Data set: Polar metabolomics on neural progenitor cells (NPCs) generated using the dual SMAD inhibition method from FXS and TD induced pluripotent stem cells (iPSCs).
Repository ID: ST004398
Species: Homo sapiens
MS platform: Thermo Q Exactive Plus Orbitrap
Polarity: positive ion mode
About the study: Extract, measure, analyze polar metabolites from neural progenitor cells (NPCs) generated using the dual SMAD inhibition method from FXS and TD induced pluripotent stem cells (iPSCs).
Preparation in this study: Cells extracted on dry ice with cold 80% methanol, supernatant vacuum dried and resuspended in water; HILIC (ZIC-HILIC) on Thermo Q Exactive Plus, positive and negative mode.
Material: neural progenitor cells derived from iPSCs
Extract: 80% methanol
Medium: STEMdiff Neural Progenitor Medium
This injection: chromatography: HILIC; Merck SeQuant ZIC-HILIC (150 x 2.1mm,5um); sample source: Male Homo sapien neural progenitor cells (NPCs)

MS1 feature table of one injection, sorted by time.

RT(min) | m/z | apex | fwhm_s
9.30 | 587.066 | 1.5e5 | 6
9.30 | 347.167 | 1.3e5 | 10
9.30 | 111.044 | 7.2e4 | 23
9.30 | 153.077 | 7.1e4 | 7
9.30 | 160.097 | 5.9e4 | 41
9.33 | 220.003 | 6.2e5 | 11
9.33 | 847.121 | 2.9e5 | 7
9.33 | 142.020 | 2.8e5 | 6
9.33 | 646.582 | 2.3e5 | 6
9.33 | 187.071 | 1.4e5 | 13
9.33 | 283.029 | 1.1e5 | 8
9.33 | 155.118 | 7.9e4 | 18
9.33 | 232.140 | 6.7e4 | 8
9.33 | 267.159 | 6.5e4 | 40
9.33 | 139.050 | 6.0e4 | 33
9.33 | 214.253 | 5.4e4 | 33
9.33 | 170.093 | 5.1e4 | 24
9.35 | 706.102 | 5.9e5 | 7
9.35 | 353.113 | 3.3e5 | 7
9.35 | 647.565 | 1.6e5 | 8
9.35 | 776.612 | 1.6e5 | 6
9.35 | 104.104 | 1.5e5 | 11
9.35 | 658.555 | 1.3e5 | 7
9.35 | 544.010 | 9.4e4 | 8
9.35 | 349.054 | 8.8e4 | 13
9.35 | 302.999 | 8.6e4 | 7
9.35 | 284.042 | 8.1e4 | 8
9.35 | 428.275 | 7.9e4 | 20
9.35 | 544.457 | 7.3e4 | 28
9.35 | 598.033 | 7.3e4 | 6
9.35 | 788.583 | 6.1e4 | 7
9.35 | 226.122 | 5.8e4 | 28
9.37 | 469.105 | 3.9e5 | 10
9.37 | 730.047 | 3.4e5 | 10
9.37 | 611.010 | 1.2e5 | 10
9.37 | 577.056 | 1.1e5 | 7
9.37 | 871.066 | 9.7e4 | 6
9.37 | 492.008 | 7.8e4 | 8
9.37 | 155.106 | 6.0e4 | 16
9.37 | 122.060 | 6.0e4 | 18
9.37 | 212.105 | 5.9e4 | 10
9.37 | 141.207 | 5.0e4 | 6
9.40 | 422.978 | 3.0e5 | 11
9.40 | 299.970 | 2.4e5 | 8
9.40 | 143.023 | 2.1e5 | 14
9.40 | 532.187 | 1.1e5 | 10
9.40 | 174.149 | 5.8e4 | 23
9.40 | 199.169 | 5.5e4 | 34
9.40 | 96.056 | 5.4e4 | 31
9.40 | 99.067 | 4.4e4 | 23
9.42 | 687.005 | 3.1e5 | 8
9.42 | 500.968 | 1.1e5 | 9
9.44 | 379.936 | 5.2e5 | 17
9.44 | 304.079 | 1.5e5 | 11
9.44 | 643.963 | 1.4e5 | 7
9.44 | 783.896 | 1.2e5 | 6
9.44 | 179.048 | 1.1e5 | 61
9.44 | 233.059 | 6.3e4 | 34
9.44 | 169.086 | 4.6e4 | 14
9.44 | 193.036 | 4.5e4 | 9
9.47 | 138.055 | 4.8e5 | 14
9.47 | 310.086 | 2.7e5 | 51
9.47 | 146.027 | 2.7e5 | 14
9.47 | 250.086 | 2.3e5 | 30
9.47 | 567.968 | 1.7e5 | 9
9.47 | 221.077 | 1.6e5 | 11
9.47 | 642.877 | 1.2e5 | 10
9.47 | 176.962 | 1.1e5 | 9
9.47 | 310.095 | 1.1e5 | 35
9.47 | 269.106 | 9.1e4 | 18
9.47 | 206.066 | 7.2e4 | 26
9.47 | 136.112 | 7.0e4 | 34
9.47 | 142.050 | 5.9e4 | 9
9.47 | 141.091 | 5.6e4 | 30
9.47 | 142.044 | 5.5e4 | 13
9.47 | 251.070 | 5.1e4 | 23
9.47 | 271.226 | 4.8e4 | 14
9.49 | 357.933 | 3.3e5 | 28
9.49 | 524.926 | 1.8e5 | 11
9.49 | 457.926 | 1.6e5 | 13
9.49 | 142.033 | 1.5e5 | 16
9.49 | 722.843 | 1.1e5 | 6
9.49 | 269.099 | 1.0e5 | 75
9.49 | 176.055 | 9.9e4 | 10
9.49 | 97.029 | 9.7e4 | 16
9.49 | 740.854 | 9.1e4 | 9
9.49 | 190.071 | 8.9e4 | 18
9.49 | 400.976 | 8.5e4 | 18
9.51 | 140.011 | 5.2e5 | 11
9.51 | 481.884 | 4.8e5 | 14
9.51 | 599.835 | 3.1e5 | 11
9.51 | 519.869 | 1.6e5 | 13
9.51 | 311.164 | 1.4e5 | 55
9.51 | 679.801 | 1.1e5 | 9
9.51 | 402.056 | 1.1e5 | 10
9.51 | 196.961 | 1.0e5 | 7
9.51 | 239.069 | 8.5e4 | 13
9.51 | 217.082 | 7.1e4 | 11
9.51 | 107.071 | 6.4e4 | 43
9.51 | 153.066 | 4.8e4 | 18
9.54 | 120.066 | 3.4e5 | 57
9.54 | 263.123 | 2.5e5 | 10
9.54 | 556.793 | 1.8e5 | 13
9.54 | 636.759 | 9.3e4 | 6
9.54 | 395.876 | 7.5e4 | 9
9.54 | 159.076 | 5.6e4 | 23
9.54 | 362.211 | 5.5e4 | 26
9.54 | 152.107 | 4.5e4 | 7
9.56 | 433.887 | 4.2e5 | 13
9.56 | 144.982 | 3.9e5 | 28
9.56 | 109.029 | 3.2e5 | 11
9.56 | 653.786 | 1.5e5 | 9
9.56 | 288.084 | 1.2e5 | 9
9.56 | 252.063 | 1.1e5 | 6
9.56 | 353.920 | 1.1e5 | 17
9.56 | 194.154 | 8.8e4 | 10
9.56 | 139.098 | 7.3e4 | 61
9.56 | 621.818 | 7.2e4 | 6
9.56 | 178.071 | 6.9e4 | 23
9.56 | 503.866 | 6.5e4 | 17
9.56 | 205.004 | 5.5e4 | 13
9.56 | 319.161 | 5.3e4 | 10
9.56 | 259.957 | 5.3e4 | 11
9.56 | 113.060 | 4.6e4 | 10
9.59 | 106.050 | 3.4e5 | 18
9.59 | 414.884 | 3.3e5 | 27
9.59 | 209.059 | 2.7e5 | 14
9.59 | 146.980 | 1.6e5 | 34
9.59 | 476.827 | 1.5e5 | 16
9.59 | 248.076 | 1.5e5 | 21
9.59 | 248.087 | 1.4e5 | 13
9.59 | 283.019 | 1.3e5 | 20
9.59 | 396.860 | 1.3e5 | 23
9.59 | 654.770 | 1.2e5 | 16
9.59 | 573.820 | 1.1e5 | 11
9.59 | 290.146 | 1.0e5 | 11
9.59 | 358.934 | 6.5e4 | 16
9.61 | 461.918 | 1.3e5 | 18
9.61 | 578.775 | 1.0e5 | 16
9.61 | 199.108 | 9.9e4 | 88
9.61 | 111.044 | 6.6e4 | 24
9.61 | 501.949 | 5.1e4 | 9
9.61 | 169.122 | 4.8e4 | 37
9.63 | 460.824 | 1.1e5 | 21
9.63 | 681.969 | 9.6e4 | 10
9.63 | 420.013 | 8.4e4 | 7
9.63 | 430.861 | 7.6e4 | 23
9.63 | 147.113 | 6.8e4 | 17
9.63 | 150.066 | 5.3e4 | 10
9.63 | 182.092 | 5.1e4 | 17
9.63 | 193.108 | 4.8e4 | 18
9.63 | 313.175 | 4.3e4 | 13
9.66 | 134.027 | 6.5e5 | 14
9.66 | 320.021 | 2.9e5 | 16
9.66 | 171.005 | 8.4e4 | 10
9.66 | 90.018 | 7.0e4 | 11
9.66 | 168.123 | 6.9e4 | 44
9.66 | 385.127 | 6.0e4 | 10
9.66 | 304.161 | 5.9e4 | 16
9.66 | 184.088 | 5.7e4 | 14
9.66 | 85.040 | 5.6e4 | 14
9.66 | 190.050 | 5.3e4 | 11
9.66 | 216.123 | 4.9e4 | 13
9.66 | 308.072 | 4.7e4 | 13
9.66 | 440.997 | 4.1e4 | 11
9.68 | 267.064 | 5.0e5 | 11
9.68 | 278.994 | 3.6e5 | 14
9.68 | 376.971 | 2.6e5 | 13
9.68 | 638.927 | 2.4e5 | 13
9.68 | 280.990 | 1.5e5 | 16
9.68 | 322.016 | 1.4e5 | 14
9.68 | 224.073 | 1.3e5 | 13
9.68 | 378.966 | 1.2e5 | 13
9.68 | 474.948 | 1.0e5 | 16
9.68 | 341.054 | 9.5e4 | 10
9.68 | 165.091 | 6.5e4 | 51
9.70 | 389.131 | 4.5e5 | 11
9.70 | 261.037 | 1.5e5 | 10
9.70 | 262.139 | 9.1e4 | 17
9.70 | 398.953 | 7.5e4 | 13
9.70 | 138.091 | 6.1e4 | 11
9.70 | 142.061 | 5.2e4 | 38
9.73 | 243.026 | 2.9e5 | 14
9.73 | 436.866 | 8.8e4 | 21
9.73 | 588.086 | 8.5e4 | 9
9.73 | 261.030 | 8.1e4 | 11
9.73 | 377.229 | 6.3e4 | 205
9.73 | 81.070 | 5.2e4 | 23
9.73 | 87.100 | 5.2e4 | 10
9.73 | 89.108 | 5.0e4 | 21
9.73 | 111.075 | 4.4e4 | 7
9.75 | 112.051 | 3.8e5 | 13
9.75 | 219.005 | 3.3e5 | 10
9.75 | 185.990 | 6.9e4 | 30
9.75 | 286.958 | 6.6e4 | 14
9.75 | 101.035 | 6.3e4 | 50
9.75 | 316.894 | 6.3e4 | 14
9.75 | 360.140 | 6.1e4 | 11
9.75 | 516.425 | 5.9e4 | 24
9.78 | 256.927 | 4.2e5 | 26
9.78 | 346.041 | 1.8e5 | 10
9.78 | 306.094 | 1.7e5 | 20
9.78 | 292.102 | 9.3e4 | 11
9.78 | 456.840 | 9.3e4 | 20
9.78 | 469.049 | 6.2e4 | 7
9.78 | 160.043 | 5.4e4 | 16
9.78 | 168.138 | 4.9e4 | 14
9.80 | 273.037 | 3.6e5 | 14
9.80 | 358.876 | 2.3e5 | 20
9.80 | 237.016 | 2.0e5 | 11
9.80 | 278.909 | 1.6e5 | 16
9.80 | 401.918 | 1.0e5 | 17
9.80 | 373.911 | 8.5e4 | 26
9.80 | 408.272 | 8.4e4 | 249
9.80 | 176.961 | 7.5e4 | 7
9.80 | 105.034 | 5.3e4 | 28
9.80 | 120.056 | 5.2e4 | 17
9.80 | 122.097 | 4.9e4 | 14
9.80 | 139.050 | 4.8e4 | 9
9.80 | 241.216 | 4.8e4 | 7
9.80 | 234.077 | 4.7e4 | 9
9.82 | 205.082 | 1.8e5 | 10
9.82 | 336.105 | 1.7e5 | 13
9.82 | 313.029 | 1.6e5 | 11
9.82 | 276.155 | 9.3e4 | 27
9.82 | 105.104 | 8.3e4 | 10
9.82 | 262.907 | 5.7e4 | 7
9.82 | 132.115 | 5.4e4 | 13
9.85 | 303.047 | 2.7e5 | 26
9.85 | 455.089 | 7.4e4 | 9
9.85 | 116.053 | 5.8e4 | 215
9.85 | 220.004 | 4.4e4 | 26
9.87 | 214.091 | 5.2e5 | 84
9.87 | 730.068 | 7.5e4 | 11
9.87 | 461.187 | 7.5e4 | 14
9.87 | 181.122 | 6.3e4 | 24
9.87 | 133.097 | 5.3e4 | 19
9.87 | 343.040 | 4.3e4 | 9
9.89 | 725.925 | 4.9e5 | 16
9.89 | 198.027 | 3.5e5 | 11
9.89 | 103.062 | 1.1e5 | 24
9.89 | 104.111 | 1.1e5 | 11
9.89 | 186.016 | 9.2e4 | 9
9.89 | 200.164 | 5.2e4 | 14
9.89 | 141.077 | 5.1e4 | 11
9.89 | 113.060 | 4.6e4 | 9
9.89 | 150.066 | 4.5e4 | 20
9.89 | 785.892 | 4.3e4 | 7
9.92 | 649.021 | 1.9e5 | 17
9.92 | 553.061 | 1.6e5 | 16
9.92 | 97.029 | 1.3e5 | 13
9.92 | 647.935 | 8.9e4 | 16
9.92 | 768.967 | 6.8e4 | 6
9.92 | 210.149 | 5.6e4 | 40
9.92 | 708.080 | 5.5e4 | 10
9.92 | 545.958 | 5.4e4 | 20
9.94 | 567.969 | 1.9e5 | 17
9.94 | 388.181 | 1.4e5 | 19
9.94 | 546.998 | 1.2e5 | 10
9.94 | 567.061 | 1.1e5 | 13
9.94 | 348.070 | 1.0e5 | 13
9.94 | 912.004 | 9.9e4 | 10
9.94 | 285.200 | 6.9e4 | 24
9.94 | 448.290 | 6.0e4 | 47
9.94 | 167.081 | 5.8e4 | 6
9.94 | 611.025 | 4.9e4 | 11
9.94 | 105.045 | 3.5e4 | 10
9.97 | 87.092 | 5.5e5 | 102
9.97 | 337.171 | 4.8e5 | 13
9.97 | 262.050 | 3.1e5 | 20
9.97 | 144.048 | 1.8e5 | 30
9.97 | 220.118 | 1.4e5 | 146
9.97 | 551.953 | 9.4e4 | 14
9.97 | 298.114 | 7.3e4 | 7
9.97 | 649.931 | 6.1e4 | 13
9.97 | 103.087 | 4.7e4 | 6
9.97 | 188.128 | 4.4e4 | 21
9.97 | 200.128 | 4.3e4 | 17
9.97 | 213.123 | 3.9e4 | 13
9.99 | 618.198 | 1.7e5 | 20
9.99 | 267.173 | 1.6e5 | 36
9.99 | 747.908 | 1.1e5 | 20
9.99 | 612.120 | 7.8e4 | 13
9.99 | 441.110 | 6.2e4 | 7
9.99 | 286.237 | 6.0e4 | 46
9.99 | 169.097 | 5.9e4 | 56
9.99 | 359.084 | 5.4e4 | 7
9.99 | 708.511 | 4.5e4 | 19
9.99 | 201.123 | 3.7e4 | 10
10.01 | 366.096 | 4.4e5 | 10
10.01 | 191.066 | 4.0e5 | 13
10.01 | 589.044 | 2.4e5 | 16
10.01 | 398.068 | 1.8e5 | 10
10.01 | 706.368 | 1.4e5 | 13
10.01 | 426.991 | 9.3e4 | 13
10.01 | 212.087 | 6.3e4 | 16
10.01 | 127.050 | 6.1e4 | 38
10.01 | 199.169 | 5.2e4 | 9
10.01 | 161.082 | 3.8e4 | 11
10.04 | 176.037 | 2.2e5 | 11
10.04 | 617.822 | 2.1e5 | 19
10.04 | 274.014 | 8.0e4 | 13
10.04 | 309.165 | 7.6e4 | 11
10.04 | 551.968 | 5.6e4 | 19
10.04 | 290.146 | 5.6e4 | 7
10.04 | 295.150 | 5.1e4 | 6
10.04 | 96.056 | 5.1e4 | 20
10.04 | 669.917 | 4.8e4 | 14
10.04 | 313.175 | 4.6e4 | 14
10.06 | 319.113 | 1.9e5 | 9
10.06 | 313.111 | 8.8e4 | 10
10.06 | 150.091 | 4.6e4 | 13
10.08 | 205.154 | 6.1e5 | 14
10.08 | 618.073 | 2.2e5 | 16
10.08 | 364.171 | 1.8e5 | 11
10.08 | 538.083 | 1.6e5 | 11
10.08 | 705.937 | 1.2e5 | 14
10.08 | 706.224 | 1.2e5 | 16
10.08 | 617.696 | 9.6e4 | 7
10.08 | 213.094 | 7.0e4 | 40
10.08 | 456.840 | 5.9e4 | 9
10.08 | 241.216 | 4.5e4 | 13
10.11 | 617.947 | 4.0e5 | 10
10.11 | 529.987 | 3.0e5 | 26
10.11 | 364.065 | 7.6e4 | 10
10.11 | 436.866 | 6.8e4 | 14
10.11 | 343.040 | 5.7e4 | 9
10.13 | 134.045 | 2.5e5 | 14
10.13 | 379.915 | 8.8e4 | 14
10.13 | 88.039 | 6.5e4 | 26
10.13 | 185.154 | 5.3e4 | 13
10.13 | 373.911 | 4.4e4 | 11
10.13 | 271.226 | 4.1e4 | 16
10.13 | 138.091 | 3.9e4 | 11
10.16 | 261.037 | 4.0e5 | 11
10.16 | 306.094 | 2.7e5 | 7
10.16 | 177.051 | 2.4e5 | 11
10.16 | 333.058 | 1.2e5 | 17
10.16 | 706.081 | 1.1e5 | 16
10.16 | 176.961 | 6.8e4 | 13
10.16 | 99.044 | 6.0e4 | 14
10.16 | 182.092 | 5.8e4 | 11
10.16 | 289.114 | 4.9e4 | 10
10.16 | 362.211 | 4.4e4 | 13
10.18 | 127.039 | 5.0e5 | 11
10.18 | 243.026 | 3.3e5 | 11
10.18 | 207.005 | 3.1e5 | 10
10.18 | 278.063 | 1.6e5 | 11
10.18 | 305.001 | 7.5e4 | 7
10.18 | 209.154 | 5.4e4 | 31
10.18 | 184.133 | 3.8e4 | 13
10.20 | 225.016 | 4.6e5 | 11
10.20 | 98.985 | 3.1e5 | 10
10.20 | 744.082 | 2.2e5 | 9
10.20 | 375.114 | 2.0e5 | 11
10.20 | 140.011 | 1.1e5 | 10
10.20 | 109.029 | 8.9e4 | 9
10.20 | 402.055 | 5.3e4 | 7
10.20 | 172.146 | 5.2e4 | 21
10.20 | 105.034 | 5.2e4 | 16
10.20 | 143.118 | 4.3e4 | 10
10.20 | 213.123 | 4.1e4 | 21
10.23 | 587.110 | 1.2e5 | 6
10.23 | 545.003 | 7.3e4 | 13
10.23 | 516.426 | 6.4e4 | 30
10.23 | 226.122 | 6.2e4 | 13
10.23 | 122.097 | 5.6e4 | 27
10.23 | 81.616 | 5.4e4 | 9
10.23 | 85.029 | 5.1e4 | 9
10.23 | 168.138 | 4.6e4 | 46
10.25 | 449.077 | 2.0e5 | 10
10.25 | 136.039 | 9.0e4 | 11
10.25 | 195.076 | 7.8e4 | 10
10.25 | 216.123 | 6.8e4 | 39
10.25 | 200.201 | 6.5e4 | 150
10.25 | 544.457 | 5.4e4 | 29
10.25 | 139.050 | 5.4e4 | 60
10.25 | 217.082 | 4.9e4 | 9
10.27 | 158.045 | 5.2e5 | 11
10.27 | 269.077 | 4.0e5 | 11
10.27 | 241.082 | 3.7e5 | 10
10.27 | 263.087 | 3.6e5 | 13
10.27 | 446.117 | 3.4e5 | 11
10.27 | 277.103 | 2.9e5 | 11
10.27 | 609.188 | 2.5e5 | 7
10.27 | 404.202 | 1.9e5 | 13
10.27 | 88.040 | 1.8e5 | 9
10.27 | 70.130 | 1.5e5 | 9
10.27 | 425.044 | 1.3e5 | 10
10.27 | 366.150 | 1.2e5 | 11
10.27 | 523.021 | 1.2e5 | 11
10.27 | 392.166 | 1.2e5 | 11
10.27 | 76.274 | 1.1e5 | 11
10.27 | 647.144 | 9.5e4 | 6
10.27 | 87.538 | 6.4e4 | 11
10.27 | 302.525 | 5.4e4 | 6
10.27 | 169.086 | 4.1e4 | 16
10.30 | 102.055 | 5.5e5 | 14
10.30 | 378.187 | 2.4e5 | 11
10.30 | 408.161 | 2.2e5 | 13
